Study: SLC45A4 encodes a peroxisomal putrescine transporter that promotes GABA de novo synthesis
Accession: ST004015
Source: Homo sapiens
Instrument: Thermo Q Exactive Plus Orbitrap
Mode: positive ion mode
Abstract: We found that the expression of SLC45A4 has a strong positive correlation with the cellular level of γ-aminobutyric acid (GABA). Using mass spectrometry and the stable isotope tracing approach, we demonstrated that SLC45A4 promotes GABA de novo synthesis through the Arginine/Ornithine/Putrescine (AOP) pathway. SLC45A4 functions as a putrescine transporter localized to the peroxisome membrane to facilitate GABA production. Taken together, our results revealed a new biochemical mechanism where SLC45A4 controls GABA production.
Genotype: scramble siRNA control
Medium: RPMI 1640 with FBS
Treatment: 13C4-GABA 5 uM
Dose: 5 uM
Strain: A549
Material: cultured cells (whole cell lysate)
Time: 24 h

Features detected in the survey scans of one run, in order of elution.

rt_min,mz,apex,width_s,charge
6.87,231.254,1.2e5,24,-
6.87,218.025,6.8e4,6,-
6.87,193.983,6.4e4,7,-
6.87,114.066,6.2e4,15,-
6.87,274.170,4.7e4,7,-
6.87,467.020,4.5e4,4,-
6.87,223.173,3.6e4,5,-
6.88,129.139,2.5e5,20,-
6.88,133.074,2.0e5,8,-
6.88,130.123,1.1e5,12,-
6.88,445.039,9.5e4,7,-
6.88,589.041,8.4e4,6,-
6.88,205.068,8.1e4,12,-
6.88,505.059,7.4e4,6,-
6.88,86.097,4.3e4,5,-
6.88,696.984,4.0e4,2,-
6.88,233.997,3.6e4,6,-
6.88,591.020,8.6e4,6,-
6.88,257.099,8.1e4,16,-
6.88,479.107,7.9e4,8,-
6.88,91.775,7.7e4,10,-
6.88,322.196,5.3e4,8,-
6.88,265.111,5.2e4,16,-
6.88,360.322,3.6e4,3,-
6.89,247.139,1.2e5,8,-
6.89,401.048,6.4e4,5,-
6.89,259.955,5.0e4,3,-
6.89,275.986,4.7e4,4,-
6.89,210.164,4.3e4,2,-
6.89,399.177,4.1e4,2,-
6.89,371.070,3.7e4,4,-
6.89,296.023,5.6e4,13,-
6.89,623.089,4.3e4,5,-
6.89,231.083,3.7e4,3,-
6.89,613.003,3.6e4,2,-
6.89,357.050,3.4e4,3,-
6.90,126.022,1.3e5,17,-
6.90,232.657,8.7e4,13,-
6.90,167.656,6.6e4,8,-
6.90,136.103,2.0e5,11,-
6.90,275.048,1.4e5,13,-
6.90,232.999,1.1e5,8,-
6.90,213.013,4.3e4,2,-
6.90,234.995,4.2e4,5,-
6.91,315.101,1.7e5,12,1
6.91,112.023,7.8e4,7,-
6.91,177.067,7.8e4,15,-
6.92,413.081,1.5e5,9,-
6.92,337.022,1.3e5,16,-
6.92,259.070,6.8e4,15,-
6.92,255.019,4.9e4,15,-
6.92,444.379,4.8e4,10,-
6.92,211.012,2.6e5,20,-
6.92,134.081,1.0e5,14,-
6.92,298.033,8.2e4,12,-
6.92,456.294,5.6e4,10,-
6.92,233.037,4.7e4,19,-
6.92,224.018,4.1e4,14,-
6.92,139.134,4.0e4,4,-
6.92,222.112,3.6e4,3,-
6.93,240.076,2.5e5,16,-
6.93,107.120,2.2e5,14,-
6.93,116.071,1.3e5,47,-
6.93,419.274,1.2e5,7,-
6.93,397.104,1.1e5,11,-
6.93,437.223,6.8e4,10,-
6.93,147.162,6.2e4,15,-
6.93,268.120,3.1e4,2,-
6.93,175.119,1.7e5,16,-
6.93,211.017,9.7e4,10,-
6.93,252.044,4.8e4,8,-
6.93,242.073,3.3e4,9,-
6.94,290.102,9.0e4,10,-
6.94,160.181,5.4e4,19,-
6.94,309.096,5.3e4,7,-
6.94,98.097,3.7e4,12,-
6.94,220.091,3.2e4,3,-
6.94,455.291,2.2e5,11,-
6.94,99.092,3.3e4,5,-
6.95,240.167,1.2e5,10,-
6.95,124.112,8.7e4,30,-
6.95,399.177,4.6e4,4,-
6.95,234.071,1.5e5,15,-
6.95,112.112,1.1e5,20,-
6.95,208.990,9.9e4,24,-
6.95,194.117,9.6e4,297,-
6.95,216.629,7.8e4,15,-
6.95,157.170,3.2e4,1,-
6.96,193.045,8.4e4,14,-
6.96,101.116,6.9e4,18,-
6.96,371.197,5.7e4,9,-
6.96,224.127,3.5e4,2,-
6.96,330.072,3.2e4,2,-
6.96,218.094,1.8e5,17,-
6.96,115.619,9.3e4,16,-
6.96,409.192,6.1e4,9,-
6.96,392.347,3.2e4,2,-
6.96,360.323,3.2e4,2,-
6.97,155.643,1.1e5,14,-
6.97,118.061,8.9e4,7,-
